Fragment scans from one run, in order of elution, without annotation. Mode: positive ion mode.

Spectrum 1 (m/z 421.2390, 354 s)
pk 103.0565 150, pk 117.0754 102, pk 120.0834 805, pk 121.0937 469, pk 122.0952 137, pk 131.0507 125, pk 134.1019 148, pk 141.0695 134, pk 142.0801 102, pk 146.9850 389, pk 148.1171 381, pk 149.1236 268, pk 159.1118 99, pk 164.1465 138, pk 174.1325 124, pk 176.1116 121, pk 182.0954 239, pk 192.1447 999, pk 195.1092 102, pk 196.1098 173, pk 197.1207 107, pk 210.1239 104, pk 211.1333 118, pk 221.0625 107, pk 256.1378 391, pk 257.1482 158, pk 303.1983 165, pk 321.1533 107

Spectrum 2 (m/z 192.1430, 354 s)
pk 70.8963 83, pk 77.0437 106, pk 79.0560 102, pk 91.0512 81, pk 91.0600 104, pk 92.0530 112, pk 93.0719 114, pk 103.0546 78, pk 105.0761 135, pk 106.0686 402, pk 107.0537 290, pk 107.0717 87, pk 108.0822 152, pk 120.0833 512, pk 120.1449 110, pk 121.0902 186, pk 122.0987 452, pk 133.0901 131, pk 134.1013 999, pk 135.0404 83, pk 146.0985 97, pk 148.1181 207, pk 148.9365 127, pk 149.1184 294, pk 158.1007 159, pk 159.1012 83, pk 166.0695 134, pk 189.0818 91

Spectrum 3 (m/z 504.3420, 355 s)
pk 106.0783 16, pk 109.0290 17, pk 137.0726 533, pk 138.0553 24, pk 138.0744 30, pk 192.1395 13, pk 248.1062 15, pk 249.0940 22, pk 390.2712 25, pk 391.2709 12, pk 409.7958 18, pk 459.3292 12, pk 462.1783 15, pk 486.3312 11, pk 487.3429 18, pk 504.3470 999

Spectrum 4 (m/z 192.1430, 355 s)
pk 73.9878 41, pk 77.0422 134, pk 78.0414 38, pk 78.9842 98, pk 92.0630 43, pk 94.0804 209, pk 104.0525 110, pk 106.0687 446, pk 107.0526 153, pk 107.0748 142, pk 108.0747 78, pk 115.0564 208, pk 117.0588 50, pk 118.0693 72, pk 119.0651 159, pk 120.0886 474, pk 121.0911 390, pk 122.1017 87, pk 132.0804 46, pk 134.1009 999, pk 148.1146 179, pk 148.1384 160, pk 149.1235 133, pk 150.0489 53, pk 150.1301 47, pk 152.0646 336, pk 159.1003 53, pk 180.0909 87

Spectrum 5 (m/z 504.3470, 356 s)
pk 137.0721 494, pk 138.0723 22, pk 147.0551 17, pk 152.0355 11, pk 171.0798 11, pk 248.1088 17, pk 362.2740 11, pk 390.2700 27, pk 486.3402 26, pk 504.3489 999

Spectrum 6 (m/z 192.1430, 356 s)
pk 70.9684 53, pk 78.0313 106, pk 78.9864 211, pk 79.0590 113, pk 80.0508 55, pk 97.0669 53, pk 106.0705 274, pk 107.0522 280, pk 107.0752 189, pk 110.9525 55, pk 118.0705 142, pk 120.0818 594, pk 121.0851 62, pk 132.0519 55, pk 134.1007 999, pk 134.9991 55, pk 135.0461 137, pk 135.0994 91, pk 148.1163 131, pk 152.0731 151, pk 158.0988 51, pk 158.1067 64, pk 163.0567 60, pk 164.0587 103, pk 165.0735 84, pk 167.0823 106, pk 178.0783 98, pk 189.0779 51

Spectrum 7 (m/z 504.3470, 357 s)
pk 133.1084 6, pk 137.0718 314, pk 138.0735 24, pk 248.0999 18, pk 362.2649 14, pk 390.2663 23, pk 486.3356 33, pk 487.3464 17, pk 504.3451 999

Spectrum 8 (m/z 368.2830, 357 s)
pk 67.0562 131, pk 81.0684 330, pk 84.0466 999, pk 91.0556 194, pk 93.0730 144, pk 95.0533 224, pk 96.0872 139, pk 108.0861 152, pk 113.0603 287, pk 133.0988 211, pk 145.0927 139, pk 146.0966 148, pk 163.0794 152, pk 163.1586 135, pk 171.0843 321, pk 174.1312 220, pk 181.1647 139, pk 185.1687 283, pk 188.0648 211, pk 195.1694 161, pk 212.2508 148, pk 222.1338 148, pk 241.0786 173, pk 252.8331 178, pk 268.8831 139, pk 287.8582 630, pk 288.8575 262, pk 297.1312 659

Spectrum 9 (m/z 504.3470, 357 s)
pk 137.0717 447, pk 138.0739 18, pk 147.0555 16, pk 248.1058 22, pk 249.0925 11, pk 390.2683 20, pk 486.3421 30, pk 487.3412 9, pk 504.3486 999

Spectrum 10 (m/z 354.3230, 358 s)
pk 61.0125 280, pk 62.0120 127, pk 71.0319 126, pk 73.0489 132, pk 75.0298 435, pk 77.0075 252, pk 77.0190 90, pk 79.0604 100, pk 81.0697 76, pk 85.0494 494, pk 95.0346 106, pk 95.0872 159, pk 97.0479 999, pk 97.1071 120, pk 99.0658 793, pk 100.0664 116, pk 101.0438 346, pk 101.0570 95, pk 105.0737 74, pk 111.0669 176, pk 111.1148 70, pk 113.0793 366, pk 114.0800 159, pk 117.0738 137, pk 134.9046 123, pk 145.0727 87, pk 213.1612 76, pk 227.8878 208

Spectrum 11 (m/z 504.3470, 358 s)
pk 137.0725 295, pk 137.1245 7, pk 138.0751 21, pk 147.0566 8, pk 185.9478 6, pk 248.1047 13, pk 249.0894 10, pk 390.2639 18, pk 407.2890 7, pk 414.3140 7, pk 486.3370 33, pk 487.3376 11, pk 504.3465 999

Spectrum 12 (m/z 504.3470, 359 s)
pk 136.1103 12, pk 137.0723 243, pk 138.0778 9, pk 146.1030 9, pk 147.0553 10, pk 152.0313 15, pk 158.0718 6, pk 167.0951 5, pk 248.1039 18, pk 250.0952 9, pk 255.0274 6, pk 260.2419 9, pk 293.0427 7, pk 299.0676 7, pk 325.8247 6, pk 371.8102 6, pk 390.2305 15, pk 390.2634 6, pk 391.0733 6, pk 407.3003 9, pk 442.3352 6, pk 444.1174 5, pk 445.1223 9, pk 457.6801 5, pk 486.3375 51, pk 487.3394 16, pk 504.3472 999

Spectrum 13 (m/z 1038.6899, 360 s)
pk 86.1007 414, pk 132.1064 141, pk 197.1306 146, pk 199.1859 586, pk 201.1273 380, pk 227.1804 800, pk 229.1241 334, pk 243.1395 158, pk 245.1925 380, pk 296.2029 149, pk 326.2479 197, pk 328.1935 499, pk 336.2207 741, pk 342.2056 532, pk 354.2316 999, pk 360.2168 166, pk 395.2701 278, pk 413.2827 249, pk 423.2613 128, pk 441.2772 901, pk 449.3099 312, pk 467.3189 671, pk 485.3302 213, pk 554.3578 175, pk 580.3980 321, pk 598.4188 134, pk 685.4611 578, pk 686.4534 181

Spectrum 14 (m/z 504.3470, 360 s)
pk 86.1003 30, pk 108.0812 10, pk 117.0741 11, pk 131.0865 13, pk 135.0560 13, pk 137.0719 444, pk 137.1078 17, pk 138.0762 21, pk 147.0636 10, pk 149.0959 10, pk 149.1162 12, pk 161.0953 11, pk 196.0233 11, pk 202.1367 9, pk 222.1036 10, pk 225.0034 16, pk 248.1016 18, pk 377.0666 10, pk 390.2604 15, pk 391.2635 45, pk 426.7977 26, pk 458.3502 11, pk 486.3516 32, pk 486.8407 12, pk 487.2907 13, pk 487.5040 9, pk 504.3493 999

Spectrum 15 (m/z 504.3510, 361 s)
pk 67.0564 42, pk 102.0571 34, pk 120.0842 34, pk 127.1118 79, pk 137.0705 942, pk 137.1058 33, pk 138.0707 58, pk 145.1017 33, pk 157.0895 24, pk 162.0965 88, pk 163.0455 34, pk 172.1183 27, pk 174.1310 32, pk 192.0796 29, pk 199.1782 47, pk 227.1411 80, pk 248.0997 59, pk 248.1471 30, pk 248.9716 37, pk 292.0548 24, pk 322.1237 24, pk 325.1827 45, pk 350.0925 24, pk 352.9085 35, pk 390.2713 58, pk 461.3633 24, pk 486.3381 48, pk 504.3505 999

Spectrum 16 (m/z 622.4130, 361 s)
pk 95.0504 74, pk 96.0803 47, pk 136.0654 80, pk 145.0925 79, pk 152.0348 77, pk 171.1198 47, pk 178.1147 58, pk 252.1068 48, pk 264.9965 47, pk 267.1709 196, pk 268.1767 50, pk 325.1385 86, pk 345.2227 46, pk 350.2349 116, pk 376.0786 96, pk 378.2307 325, pk 379.2418 63, pk 395.9129 65, pk 396.2423 999, pk 397.2422 230, pk 398.2511 76, pk 446.1098 51, pk 463.3131 73, pk 475.3092 51, pk 491.3232 49, pk 509.3255 925, pk 510.3264 273, pk 622.4073 420

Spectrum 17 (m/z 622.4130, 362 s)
pk 91.0547 41, pk 144.9972 41, pk 154.0837 73, pk 214.0511 40, pk 251.1298 80, pk 267.1729 157, pk 268.1864 50, pk 269.8512 94, pk 296.3369 54, pk 326.1432 33, pk 327.9305 37, pk 350.2339 54, pk 371.2174 33, pk 377.2463 34, pk 378.2188 106, pk 378.2584 37, pk 390.0798 35, pk 391.0852 34, pk 396.2407 999, pk 396.2917 41, pk 397.2364 39, pk 398.2413 48, pk 404.1247 91, pk 497.3019 38, pk 509.3221 490, pk 510.3245 89, pk 525.7337 56, pk 622.4149 445

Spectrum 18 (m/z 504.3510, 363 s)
pk 86.0971 63, pk 87.0656 45, pk 93.0719 68, pk 109.0666 48, pk 110.0619 71, pk 137.0722 314, pk 161.0631 49, pk 175.0802 83, pk 181.1467 44, pk 185.1046 56, pk 196.1030 111, pk 200.1372 46, pk 215.1367 165, pk 226.1849 75, pk 229.9723 130, pk 240.8933 45, pk 248.9559 79, pk 339.1532 66, pk 362.2561 61, pk 422.1655 51, pk 425.7947 78, pk 427.7928 141, pk 462.1963 76, pk 487.1624 118, pk 488.3274 56, pk 489.1659 59, pk 500.1487 49, pk 504.3472 999

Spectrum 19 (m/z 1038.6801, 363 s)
pk 86.0985 264, pk 183.1174 230, pk 199.1862 808, pk 200.1761 176, pk 201.1301 367, pk 227.1794 999, pk 229.1230 368, pk 245.1924 698, pk 326.2425 253, pk 328.1920 648, pk 336.2224 801, pk 337.2249 242, pk 342.2123 764, pk 354.2332 686, pk 355.2389 185, pk 395.2737 188, pk 441.2780 901, pk 442.2810 233, pk 449.3058 388, pk 467.3174 480, pk 485.3282 237, pk 554.3647 220, pk 580.4008 428, pk 582.3439 177, pk 598.4081 188, pk 667.4398 175, pk 685.4621 759, pk 686.4620 259

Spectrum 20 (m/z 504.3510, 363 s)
pk 79.0546 83, pk 89.0618 80, pk 93.0693 118, pk 107.0743 80, pk 120.0861 89, pk 122.0576 86, pk 122.1017 80, pk 124.0775 112, pk 125.0256 149, pk 137.0722 999, pk 137.1271 80, pk 152.0943 95, pk 192.1522 471, pk 192.9831 115, pk 202.1268 141, pk 205.1133 80, pk 205.1665 118, pk 222.1517 123, pk 252.9691 80, pk 258.1142 83, pk 258.1807 86, pk 292.0182 80, pk 300.1894 95, pk 322.2068 106, pk 333.9990 89, pk 363.2852 123, pk 409.7981 210, pk 451.0874 86

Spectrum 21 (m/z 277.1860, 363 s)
pk 91.0587 109, pk 105.0724 46, pk 117.0713 287, pk 123.0460 170, pk 129.0742 109, pk 131.0897 115, pk 132.9061 453, pk 133.9131 325, pk 137.0477 61, pk 142.0803 75, pk 145.0685 98, pk 148.1216 70, pk 149.0985 69, pk 149.9105 163, pk 150.9205 228, pk 151.9253 208, pk 155.0851 61, pk 159.1236 73, pk 163.0777 66, pk 167.9217 127, pk 168.9157 50, pk 179.1107 999, pk 180.9214 75, pk 198.9360 96, pk 201.0484 107, pk 217.1634 167, pk 235.1721 971, pk 236.1796 150

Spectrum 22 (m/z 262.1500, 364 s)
pk 118.0650 41, pk 120.0830 28, pk 129.0607 32, pk 131.0683 27, pk 132.9107 28, pk 145.0661 44, pk 145.0905 74, pk 146.0704 48, pk 146.0993 51, pk 147.0734 69, pk 147.1057 32, pk 172.0738 27, pk 173.0849 31, pk 186.0989 95, pk 187.1007 171, pk 188.1056 39, pk 200.7731 22, pk 202.1302 43, pk 203.1342 119, pk 203.2258 27, pk 205.0721 42, pk 206.0863 34, pk 232.1009 229, pk 246.1184 999, pk 246.2180 32, pk 247.1233 434, pk 248.1242 72, pk 262.1497 252

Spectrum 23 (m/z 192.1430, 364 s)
pk 77.0421 287, pk 78.9871 151, pk 91.0539 90, pk 103.0198 87, pk 105.0734 100, pk 106.0613 73, pk 106.0672 71, pk 106.0734 85, pk 107.0664 94, pk 107.0718 203, pk 107.0800 163, pk 108.0831 267, pk 117.0621 61, pk 118.0671 211, pk 118.0768 59, pk 119.0585 98, pk 120.0852 619, pk 121.0938 263, pk 134.0997 999, pk 138.0677 69, pk 144.0865 87, pk 147.0668 102, pk 148.0678 77, pk 148.1140 393, pk 151.0401 193, pk 165.0741 153, pk 172.1279 112, pk 179.0895 205

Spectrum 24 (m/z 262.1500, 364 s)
pk 103.0539 73, pk 117.0431 44, pk 129.0737 29, pk 131.0536 43, pk 145.0679 71, pk 146.0543 60, pk 146.0987 78, pk 158.1014 21, pk 160.1159 31, pk 161.1029 21, pk 162.1067 26, pk 168.0853 23, pk 172.0786 23, pk 173.0869 61, pk 186.0962 167, pk 187.1054 245, pk 188.1097 72, pk 202.1251 103, pk 203.1356 327, pk 205.0812 90, pk 206.0859 81, pk 232.1019 239, pk 246.1169 999, pk 247.1241 454, pk 248.1231 43, pk 262.1486 340

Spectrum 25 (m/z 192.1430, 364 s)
pk 78.9804 104, pk 78.9907 162, pk 92.0560 100, pk 94.0707 167, pk 106.0683 527, pk 107.0540 253, pk 107.0686 57, pk 117.0697 92, pk 118.0688 185, pk 119.0755 142, pk 120.0835 991, pk 121.0942 293, pk 122.0974 100, pk 132.0838 132, pk 134.1006 999, pk 135.0473 197, pk 135.1031 216, pk 136.0569 61, pk 139.0610 67, pk 148.1144 118, pk 151.1369 108, pk 152.0685 124, pk 158.1008 55, pk 163.0585 90, pk 165.0806 102, pk 167.0759 69, pk 179.0724 61, pk 190.0828 161

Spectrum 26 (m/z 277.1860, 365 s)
pk 91.0557 171, pk 107.0512 98, pk 117.0742 141, pk 123.0448 173, pk 124.0588 74, pk 131.0898 78, pk 132.9074 547, pk 133.9137 471, pk 136.8970 137, pk 142.0793 166, pk 149.9093 684, pk 150.0161 83, pk 150.9070 95, pk 150.9185 166, pk 151.9252 226, pk 154.0821 111, pk 155.0896 107, pk 163.0811 89, pk 165.0811 105, pk 167.9236 230, pk 176.1466 80, pk 177.9137 101, pk 179.1122 795, pk 180.9220 119, pk 195.9149 130, pk 217.1594 93, pk 219.1489 273, pk 235.1755 999

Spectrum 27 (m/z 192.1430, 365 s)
pk 71.9549 61, pk 77.0387 220, pk 91.0566 249, pk 106.0704 234, pk 107.0509 269, pk 107.0776 69, pk 108.0857 110, pk 117.0741 52, pk 118.0678 75, pk 119.0748 112, pk 120.0838 794, pk 121.0923 235, pk 122.1010 229, pk 132.0847 155, pk 134.1009 999, pk 135.0407 73, pk 135.1037 163, pk 144.0842 69, pk 146.0954 62, pk 148.1156 212, pk 149.1560 76, pk 151.0591 66, pk 153.0755 48, pk 157.0854 47, pk 158.0955 106, pk 159.1059 89, pk 163.0515 72, pk 192.1447 86

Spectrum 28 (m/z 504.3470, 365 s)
pk 137.0718 880, pk 138.0707 55, pk 147.0556 18, pk 248.1089 32, pk 390.2638 41, pk 391.2722 22, pk 504.3489 999

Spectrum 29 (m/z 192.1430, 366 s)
pk 64.9870 66, pk 77.0421 78, pk 78.9872 56, pk 79.0583 135, pk 91.0506 95, pk 92.0561 56, pk 93.0744 258, pk 94.0665 52, pk 106.0677 255, pk 107.0527 169, pk 107.0748 290, pk 118.0744 61, pk 119.0758 224, pk 120.0836 688, pk 121.0913 263, pk 121.1167 47, pk 132.0777 170, pk 134.0986 999, pk 135.0443 123, pk 135.0998 81, pk 148.1173 419, pk 152.0524 51, pk 158.0979 86, pk 165.0793 279, pk 167.0629 95, pk 175.0623 78, pk 178.0841 84, pk 189.0781 118

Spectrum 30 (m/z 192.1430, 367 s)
pk 72.9387 77, pk 77.0395 99, pk 78.9902 285, pk 90.0524 96, pk 91.0607 104, pk 92.0490 91, pk 104.0448 210, pk 106.0689 782, pk 107.0557 113, pk 107.0754 232, pk 108.0827 290, pk 115.0554 109, pk 117.0573 79, pk 118.0690 133, pk 120.0820 999, pk 121.0904 308, pk 122.0972 116, pk 123.1087 114, pk 134.1001 836, pk 135.0470 140, pk 148.1155 253, pk 149.1204 154, pk 150.0516 63, pk 152.0185 73, pk 158.1021 84, pk 165.0755 323, pk 180.0887 207, pk 192.1419 80

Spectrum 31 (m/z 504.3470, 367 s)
pk 137.0722 539, pk 138.0747 33, pk 248.1055 15, pk 390.2662 34, pk 391.2714 12, pk 486.3336 54, pk 504.3469 999

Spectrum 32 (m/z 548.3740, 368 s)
pk 81.0727 7, pk 102.0616 7, pk 137.0722 302, pk 138.0727 17, pk 147.0587 13, pk 152.0348 8, pk 181.1419 16, pk 194.0478 22, pk 211.0713 7, pk 246.1257 8, pk 248.0878 7, pk 248.1076 10, pk 266.1147 27, pk 289.9527 6, pk 290.1159 23, pk 291.1243 11, pk 306.2050 8, pk 308.1277 109, pk 309.1275 11, pk 322.1319 10, pk 406.2949 41, pk 407.2960 7, pk 434.2902 23, pk 444.1050 7, pk 548.3757 999

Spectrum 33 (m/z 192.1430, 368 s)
pk 65.0413 90, pk 71.9568 69, pk 77.0416 211, pk 78.0483 53, pk 79.0571 122, pk 93.0633 48, pk 94.0673 232, pk 104.0610 119, pk 106.0667 266, pk 107.0484 83, pk 107.0775 342, pk 107.0911 89, pk 107.9976 57, pk 108.0604 167, pk 118.0711 99, pk 119.0734 59, pk 120.0857 610, pk 121.0931 259, pk 122.0986 138, pk 134.1015 999, pk 136.1029 83, pk 148.1189 144, pk 149.1197 213, pk 150.0611 75, pk 152.0675 121, pk 165.0772 161, pk 178.0876 68, pk 189.0788 66

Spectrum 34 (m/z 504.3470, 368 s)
pk 137.0725 842, pk 138.0767 28, pk 248.1064 26, pk 486.3386 64, pk 504.3492 999

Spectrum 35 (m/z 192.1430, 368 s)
pk 77.0431 129, pk 78.9899 157, pk 94.0676 183, pk 103.0574 102, pk 105.0648 70, pk 106.0674 816, pk 107.0506 336, pk 107.0789 161, pk 108.0795 109, pk 117.0616 68, pk 118.0679 124, pk 120.0817 809, pk 121.0817 92, pk 121.0885 149, pk 121.0960 104, pk 122.0927 105, pk 122.1005 157, pk 130.0659 87, pk 132.0844 205, pk 134.0987 999, pk 135.0490 188, pk 135.1040 246, pk 148.1176 120, pk 152.0633 102, pk 159.1069 68, pk 165.0715 102, pk 178.0826 203, pk 189.0708 113

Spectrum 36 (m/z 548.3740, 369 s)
pk 137.0725 290, pk 138.0717 31, pk 147.0573 15, pk 152.0355 6, pk 181.1373 7, pk 194.0467 17, pk 220.9403 8, pk 248.1029 12, pk 266.1143 24, pk 290.1190 46, pk 291.1182 12, pk 308.1271 119, pk 309.1336 10, pk 341.3090 7, pk 406.3016 19, pk 407.2961 11, pk 434.2947 36, pk 513.3616 9, pk 530.3804 6, pk 548.3748 999

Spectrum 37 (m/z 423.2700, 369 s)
pk 84.0847 45, pk 109.0855 45, pk 147.1092 57, pk 159.1070 37, pk 178.1259 39, pk 188.1122 98, pk 192.1401 156, pk 193.1515 30, pk 218.1582 295, pk 224.1534 51, pk 229.9081 30, pk 238.1502 29, pk 249.1475 29, pk 263.1596 286, pk 264.1534 69, pk 293.1662 186, pk 307.1013 77, pk 308.1906 41, pk 309.1959 74, pk 311.2217 38, pk 319.1798 54, pk 320.1789 38, pk 333.1933 41, pk 379.2432 213, pk 380.2527 39, pk 405.2570 999, pk 406.2619 322, pk 407.2615 40

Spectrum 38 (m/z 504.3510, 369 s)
pk 137.0721 883, pk 138.0751 38, pk 147.0565 21, pk 249.9977 24, pk 264.1578 23, pk 390.2826 36, pk 486.3362 46, pk 504.3489 999

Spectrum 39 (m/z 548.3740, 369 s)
pk 84.0474 6, pk 137.0722 298, pk 138.0737 24, pk 194.0457 11, pk 248.1059 13, pk 266.1187 15, pk 290.1164 49, pk 308.1284 125, pk 406.2966 24, pk 407.3018 6, pk 434.2918 37, pk 451.3103 16, pk 530.3531 7, pk 548.3757 999

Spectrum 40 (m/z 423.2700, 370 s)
pk 133.0531 39, pk 146.1028 31, pk 174.1292 39, pk 186.0947 40, pk 188.1146 44, pk 192.1449 130, pk 193.1453 38, pk 200.1518 39, pk 204.1383 39, pk 214.1192 96, pk 218.1566 175, pk 238.1515 33, pk 263.1580 460, pk 264.1579 77, pk 291.1845 34, pk 293.1665 71, pk 294.1795 36, pk 307.0940 36, pk 308.1833 67, pk 319.1827 55, pk 334.2029 65, pk 334.2251 59, pk 335.2100 82, pk 341.2091 60, pk 379.2379 236, pk 380.2389 43, pk 405.2588 999, pk 406.2613 380

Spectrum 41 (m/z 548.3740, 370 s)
pk 137.0720 202, pk 138.0756 7, pk 147.0535 9, pk 181.1372 6, pk 194.0388 5, pk 248.1063 16, pk 249.0874 5, pk 266.1141 10, pk 290.1125 40, pk 291.1166 16, pk 308.1254 97, pk 309.1288 14, pk 406.2985 28, pk 407.3003 9, pk 434.2975 25, pk 435.3031 9, pk 451.3230 9, pk 512.3561 9, pk 548.3730 999

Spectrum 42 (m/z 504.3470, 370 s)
pk 136.9759 21, pk 137.0718 983, pk 217.1644 24, pk 233.0580 21, pk 241.0848 50, pk 248.1089 35, pk 329.2631 24, pk 390.2681 61, pk 486.3433 48, pk 494.6850 20, pk 504.3484 999

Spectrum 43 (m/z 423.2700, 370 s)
pk 122.1013 27, pk 126.0943 26, pk 147.1079 27, pk 148.9879 27, pk 149.1229 35, pk 160.1162 34, pk 186.0966 69, pk 188.1108 57, pk 192.1407 68, pk 200.1536 42, pk 214.1236 26, pk 218.1620 120, pk 219.1659 27, pk 263.1580 331, pk 264.1603 148, pk 291.1903 53, pk 293.1685 173, pk 307.1801 29, pk 308.1921 48, pk 319.1843 116, pk 333.1943 25, pk 334.2027 95, pk 335.2108 48, pk 379.2417 425, pk 380.2513 40, pk 387.2426 32, pk 405.2574 999, pk 406.2589 272

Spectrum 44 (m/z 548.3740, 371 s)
pk 95.0917 5, pk 105.0747 11, pk 137.0725 253, pk 138.0780 15, pk 147.0560 7, pk 168.1131 5, pk 181.1337 6, pk 194.0445 12, pk 244.1143 5, pk 248.1064 13, pk 249.0914 11, pk 266.1176 21, pk 290.1149 49, pk 291.1197 8, pk 296.0417 6, pk 308.1269 123, pk 309.1311 15, pk 322.1481 7, pk 406.2986 22, pk 407.3041 7, pk 434.2952 31, pk 435.3036 11, pk 503.2448 7, pk 512.3406 8, pk 530.3516 6, pk 548.3752 999

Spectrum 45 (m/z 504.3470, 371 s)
pk 93.0712 22, pk 95.0893 20, pk 137.0729 941, pk 138.0791 30, pk 146.0994 24, pk 147.0592 20, pk 148.1192 24, pk 152.0302 36, pk 185.1353 31, pk 191.0887 20, pk 192.1426 20, pk 209.1260 19, pk 256.1435 25, pk 268.0696 41, pk 309.0819 37, pk 343.7959 30, pk 345.2198 25, pk 346.1633 31, pk 390.2620 57, pk 391.2725 28, pk 409.7786 26, pk 465.3441 36, pk 486.3295 54, pk 487.3498 31, pk 504.3474 999

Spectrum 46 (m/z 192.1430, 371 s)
pk 72.9406 389, pk 77.0423 279, pk 78.9810 98, pk 91.0547 77, pk 92.0596 229, pk 106.0693 527, pk 107.0515 191, pk 107.0768 346, pk 109.0575 72, pk 117.0712 210, pk 117.1098 57, pk 119.0752 131, pk 120.0840 999, pk 121.0920 260, pk 122.0975 400, pk 125.0351 67, pk 125.0513 59, pk 134.1020 619, pk 135.0446 95, pk 135.1043 116, pk 148.1149 301, pk 149.1235 133, pk 151.0509 148, pk 151.0594 55, pk 151.0858 76, pk 163.1009 112, pk 166.0832 57, pk 178.0787 76

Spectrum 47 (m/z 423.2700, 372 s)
pk 132.0844 35, pk 147.1069 33, pk 148.1197 38, pk 149.0456 39, pk 175.1416 30, pk 186.0936 37, pk 192.1414 57, pk 214.1233 80, pk 218.1570 100, pk 223.1272 46, pk 238.1532 116, pk 263.1558 457, pk 264.1626 67, pk 291.1841 67, pk 293.1680 218, pk 294.1699 29, pk 308.1910 66, pk 309.1940 78, pk 319.1805 38, pk 335.2119 57, pk 347.2178 36, pk 347.8258 42, pk 353.2250 54, pk 379.2408 342, pk 380.2493 35, pk 405.2586 999, pk 406.2601 185, pk 407.2586 32

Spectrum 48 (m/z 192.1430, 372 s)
pk 77.0416 141, pk 78.9805 98, pk 78.9876 166, pk 79.0574 236, pk 91.0569 196, pk 93.0718 101, pk 94.0694 319, pk 106.0694 352, pk 107.0535 179, pk 107.0770 242, pk 107.0857 124, pk 108.0831 134, pk 117.0591 101, pk 120.0837 642, pk 121.0902 178, pk 123.1049 52, pk 130.0700 106, pk 132.0847 164, pk 134.1004 999, pk 135.0494 136, pk 135.1061 89, pk 136.1167 64, pk 144.0838 134, pk 148.1168 367, pk 149.1200 84, pk 151.0574 74, pk 159.1084 186, pk 179.0536 69

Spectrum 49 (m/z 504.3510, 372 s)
pk 91.0610 47, pk 94.0682 24, pk 136.0796 79, pk 137.0730 644, pk 139.0783 24, pk 152.0627 28, pk 153.0222 27, pk 160.9362 24, pk 187.9809 23, pk 192.1036 25, pk 192.1437 53, pk 227.0999 24, pk 227.1909 25, pk 228.0701 30, pk 248.1056 50, pk 249.1580 30, pk 252.0858 24, pk 309.0549 20, pk 364.1038 23, pk 376.0513 22, pk 390.0777 58, pk 390.2657 43, pk 391.0771 29, pk 396.8170 23, pk 452.2718 29, pk 487.2476 27, pk 487.3072 22, pk 504.3486 999

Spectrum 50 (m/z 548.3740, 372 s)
pk 84.0451 9, pk 120.0862 10, pk 136.1156 9, pk 137.0717 259, pk 138.0742 13, pk 147.0579 13, pk 149.0388 7, pk 154.1257 7, pk 170.0074 7, pk 171.1161 10, pk 189.1672 7, pk 218.0963 8, pk 248.1027 26, pk 290.1159 31, pk 291.1279 7, pk 304.1306 10, pk 308.1266 75, pk 309.1266 10, pk 322.1449 23, pk 355.2209 12, pk 391.1234 8, pk 406.2955 41, pk 407.3042 18, pk 434.2967 22, pk 435.2952 13, pk 513.1532 10, pk 530.3498 7, pk 548.3757 999

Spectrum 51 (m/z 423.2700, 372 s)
pk 121.1050 41, pk 143.0880 37, pk 160.1159 64, pk 190.1234 37, pk 192.1462 238, pk 206.1216 39, pk 214.1274 41, pk 218.1572 346, pk 219.1498 82, pk 238.1510 153, pk 240.1415 49, pk 251.1583 94, pk 263.1584 632, pk 264.1612 84, pk 266.1913 68, pk 267.1891 75, pk 293.1704 236, pk 308.1945 119, pk 309.2052 87, pk 334.1996 147, pk 335.2178 122, pk 376.3327 41, pk 379.2421 358, pk 380.2412 39, pk 381.2561 112, pk 387.2396 56, pk 405.2582 999, pk 406.2584 358
